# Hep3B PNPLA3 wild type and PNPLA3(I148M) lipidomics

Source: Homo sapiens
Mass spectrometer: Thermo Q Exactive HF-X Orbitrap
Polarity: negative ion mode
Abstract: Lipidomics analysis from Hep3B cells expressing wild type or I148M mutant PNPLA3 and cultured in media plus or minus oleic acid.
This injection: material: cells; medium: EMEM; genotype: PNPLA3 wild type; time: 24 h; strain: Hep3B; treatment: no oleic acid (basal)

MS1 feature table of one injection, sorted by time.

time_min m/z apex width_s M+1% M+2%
9.76 483.4419 8.8e4 34 - -
9.77 794.5551 1.3e5 13 - -
9.77 728.6030 7.4e4 13 - -
9.77 748.6191 6.6e4 17 - -
9.77 220.8891 6.5e4 6 - -
9.77 211.0971 5.8e4 17 - -
9.79 1768.0746 1.4e5 7 129 54
9.79 891.2385 1.1e5 7 - -
9.79 875.9308 1.1e5 6 - -
9.79 1613.0625 9.1e4 9 96 -
9.79 1088.4968 7.7e4 5 - -
9.79 876.9173 6.4e4 5 - -
9.81 673.5276 3.6e5 13 45 -
9.81 214.4236 1.4e5 11 - -
9.81 1013.4922 1.3e5 8 83 -
9.81 884.0238 1.3e5 4 - -
9.81 765.5272 8.4e4 16 - -
9.81 715.6119 7.7e4 39 - -
9.81 1573.0881 6.0e4 5 - -
9.81 840.6201 5.9e4 6 - -
9.82 1019.5085 2.8e5 7 56 -
9.82 859.5855 1.9e5 20 58 -
9.82 1081.4782 1.0e5 6 - -
9.82 967.4974 8.9e4 6 - -
9.82 210.8835 8.5e4 22 - -
9.82 221.1543 7.4e4 28 - -
9.82 645.4984 5.5e4 5 - -
9.82 895.5353 5.3e4 6 - -
9.82 239.1286 4.6e4 7 - -
9.84 1087.4953 1.2e5 8 - -
9.84 829.5924 1.0e5 17 56 -
9.84 869.5326 8.8e4 15 - -
9.84 771.5757 5.5e4 6 - -
9.85 220.8771 7.2e4 12 - -
9.86 214.1345 1.8e5 139 - -
9.86 922.6107 1.1e5 11 60 -
9.86 902.5829 7.5e4 14 - -
9.86 499.4356 5.6e4 8 - -
9.88 329.0325 7.0e4 12 - -
9.90 812.5219 1.0e5 4 - -
9.90 934.4390 7.8e4 4 48 -
9.90 280.9829 5.3e4 17 - -
9.90 228.9055 4.5e4 7 - -
9.90 861.5917 4.5e4 8 - -
9.90 806.5361 4.2e4 5 - -
9.91 872.4672 2.1e5 8 51 -
9.91 850.4880 2.0e5 7 54 -
9.91 866.4501 1.5e5 10 44 22
9.91 822.4530 1.4e5 5 42 -
9.91 718.4830 1.3e5 6 - -
9.91 800.4728 1.3e5 8 - -
9.91 816.4358 7.2e4 9 - -
9.91 936.5202 5.3e4 9 - -
9.91 776.1562 4.6e4 4 - -
9.92 754.4639 2.6e5 9 50 -
9.92 940.4563 9.2e4 6 - -
9.92 782.8958 6.3e4 6 - -
9.92 695.4669 5.7e4 8 - -
9.92 236.9298 4.8e4 12 - -
9.94 861.5458 2.0e5 11 - -
9.94 787.4757 1.5e5 8 46 -
9.94 855.4617 5.5e4 4 - -
9.96 780.4806 1.3e5 20 - -
9.96 763.5625 1.1e5 8 72 -
9.96 740.5238 1.1e5 21 - -
9.96 676.4924 8.3e4 12 - -
9.96 329.2335 3.9e4 9 - -
9.97 838.5532 8.2e4 15 - -
9.97 737.5765 6.8e4 15 - -
9.97 482.3357 6.3e4 16 - -
9.98 830.4960 1.3e5 9 - -
9.98 344.9789 8.1e4 90 - -
9.98 1109.6974 5.6e4 6 - -
10.00 862.5608 3.0e5 12 54 -
10.00 747.5640 1.0e5 14 - -
10.00 876.5692 9.6e4 16 - -
10.00 239.0922 6.2e4 26 - -
10.00 898.4833 5.1e4 4 - -
10.01 809.4729 6.8e4 4 - -
10.01 664.4201 6.5e4 6 - -
10.03 730.5484 2.6e5 9 50 -
10.03 908.5059 1.4e5 11 - -
10.03 1512.0272 1.2e5 5 72 -
10.03 1562.0403 1.0e5 8 79 -
10.03 818.6780 9.8e4 11 - -
10.03 760.5673 7.0e4 11 - -
10.05 1589.0610 1.4e5 6 46 -
10.05 938.5247 1.2e5 11 61 -
10.05 725.4964 4.7e4 6 - -
10.06 954.5028 2.9e5 10 - -
10.06 825.6216 2.1e5 5 - -
10.06 824.9950 1.8e5 12 56 -
10.06 1673.0785 1.7e5 7 46 -
10.06 785.5366 1.6e5 12 62 -
10.06 814.5163 1.5e5 13 - -
10.06 206.1417 1.5e5 13 - -
10.06 825.1239 1.4e5 7 166 -
10.06 1028.5074 1.3e5 15 - -
10.06 206.3922 7.6e4 13 - -
10.06 269.2122 6.3e4 10 - -
